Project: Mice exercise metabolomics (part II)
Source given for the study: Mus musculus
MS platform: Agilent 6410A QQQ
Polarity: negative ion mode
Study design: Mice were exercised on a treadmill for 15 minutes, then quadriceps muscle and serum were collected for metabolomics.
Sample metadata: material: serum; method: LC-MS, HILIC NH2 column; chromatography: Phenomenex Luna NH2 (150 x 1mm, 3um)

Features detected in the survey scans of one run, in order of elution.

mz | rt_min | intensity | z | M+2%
407.551 | 20.34 | 2.2e3 | - | -
966.151 | 20.34 | 1.5e3 | 1 | -
550.508 | 20.34 | 1.4e3 | 2 | -
790.092 | 20.34 | 1.3e3 | 1 | -
453.535 | 20.34 | 1.3e3 | 1 | -
290.969 | 20.34 | 1.1e3 | - | -
373.555 | 20.34 | 1.0e3 | - | -
868.074 | 20.34 | 1.0e3 | - | -
575.087 | 20.34 | 9.4e2 | - | -
344.536 | 20.34 | 8.9e2 | - | -
243.487 | 20.34 | 8.4e2 | - | -
524.516 | 20.34 | 8.3e2 | - | -
490.541 | 20.36 | 3.0e3 | 2 | -
315.025 | 20.36 | 2.8e3 | - | -
339.077 | 20.36 | 1.4e3 | - | -
357.089 | 20.36 | 1.4e3 | - | -
1006.028 | 20.36 | 1.3e3 | 1 | 43
894.081 | 20.36 | 1.0e3 | - | -
868.066 | 20.36 | 9.9e2 | - | -
559.512 | 20.36 | 9.8e2 | - | -
352.924 | 20.36 | 9.1e2 | - | -
463.527 | 20.36 | 8.9e2 | - | -
336.030 | 20.37 | 3.0e3 | - | -
461.058 | 20.37 | 2.7e3 | - | -
520.525 | 20.37 | 2.2e3 | 1 | -
272.958 | 20.37 | 2.0e3 | - | -
381.092 | 20.37 | 2.0e3 | 1 | -
890.070 | 20.37 | 1.8e3 | 1 | -
798.056 | 20.37 | 1.7e3 | 1 | 39
211.005 | 20.37 | 1.4e3 | - | -
687.025 | 20.37 | 1.4e3 | - | -
383.054 | 20.37 | 1.2e3 | - | -
824.112 | 20.37 | 1.2e3 | - | -
541.504 | 20.37 | 1.2e3 | 2 | -
415.547 | 20.37 | 1.1e3 | - | -
285.029 | 20.37 | 1.1e3 | - | -
485.530 | 20.37 | 8.9e2 | - | -
822.105 | 20.37 | 8.1e2 | 1 | -
481.536 | 20.39 | 1.9e3 | 2 | -
529.530 | 20.39 | 1.8e3 | - | -
816.102 | 20.39 | 1.3e3 | 1 | -
115.078 | 20.39 | 9.7e2 | - | -
782.059 | 20.39 | 9.6e2 | - | -
813.116 | 20.39 | 9.2e2 | - | -
806.092 | 20.41 | 2.3e3 | 1 | -
794.087 | 20.41 | 1.7e3 | 1 | -
453.540 | 20.41 | 1.2e3 | 1 | -
402.547 | 20.41 | 9.2e2 | - | -
491.551 | 20.41 | 8.6e2 | - | -
379.539 | 20.42 | 2.0e3 | - | -
487.283 | 20.42 | 1.6e3 | - | -
244.955 | 20.42 | 1.2e3 | - | -
275.019 | 20.42 | 8.4e2 | - | -
653.044 | 20.44 | 1.1e3 | - | -
396.867 | 20.46 | 2.8e3 | - | -
249.039 | 20.46 | 1.3e3 | - | -
489.286 | 20.46 | 1.1e3 | - | -
155.948 | 20.46 | 1.0e3 | - | -
756.048 | 20.46 | 8.7e2 | - | -
474.847 | 20.47 | 2.1e3 | - | -
378.531 | 20.47 | 2.0e3 | - | -
352.864 | 20.47 | 9.4e2 | - | -
487.290 | 20.49 | 2.2e3 | - | -
792.075 | 20.51 | 1.5e3 | - | -
501.273 | 20.51 | 9.2e2 | - | -
257.927 | 20.52 | 1.6e3 | - | -
272.888 | 20.52 | 1.4e3 | - | -
317.509 | 20.56 | 1.3e3 | - | -
637.030 | 20.56 | 1.2e3 | - | -
256.239 | 20.56 | 1.0e3 | - | -
194.911 | 20.57 | 2.4e3 | - | -
198.958 | 20.57 | 9.1e2 | - | -
395.533 | 20.57 | 8.0e2 | - | -
527.996 | 20.59 | 1.8e3 | - | -
197.812 | 20.59 | 1.7e3 | - | -
788.093 | 20.59 | 1.7e3 | 1 | -
325.021 | 20.59 | 1.1e3 | - | -
156.948 | 20.59 | 1.0e3 | - | -
313.910 | 20.59 | 8.3e2 | - | -
176.049 | 20.61 | 1.7e3 | - | -
209.940 | 20.61 | 1.6e3 | - | -
259.925 | 20.61 | 1.6e3 | - | -
171.144 | 20.62 | 9.8e2 | - | -
249.043 | 20.64 | 1.8e3 | - | -
325.026 | 20.64 | 1.1e3 | - | -
156.952 | 20.64 | 9.4e2 | - | -
174.962 | 20.66 | 1.8e3 | - | -
501.267 | 20.66 | 8.8e2 | - | -
435.547 | 20.66 | 8.0e2 | - | -
257.931 | 20.69 | 1.7e3 | - | -
366.895 | 20.69 | 1.1e3 | - | -
395.877 | 20.69 | 9.4e2 | - | -
173.964 | 20.71 | 1.9e3 | - | -
372.978 | 20.74 | 1.0e3 | - | -
461.274 | 20.74 | 9.4e2 | - | -
299.824 | 20.74 | 8.6e2 | - | -
249.040 | 20.76 | 1.6e3 | - | -
160.845 | 20.76 | 1.2e3 | - | -
360.974 | 20.76 | 8.2e2 | - | -
330.922 | 20.77 | 2.6e3 | - | -
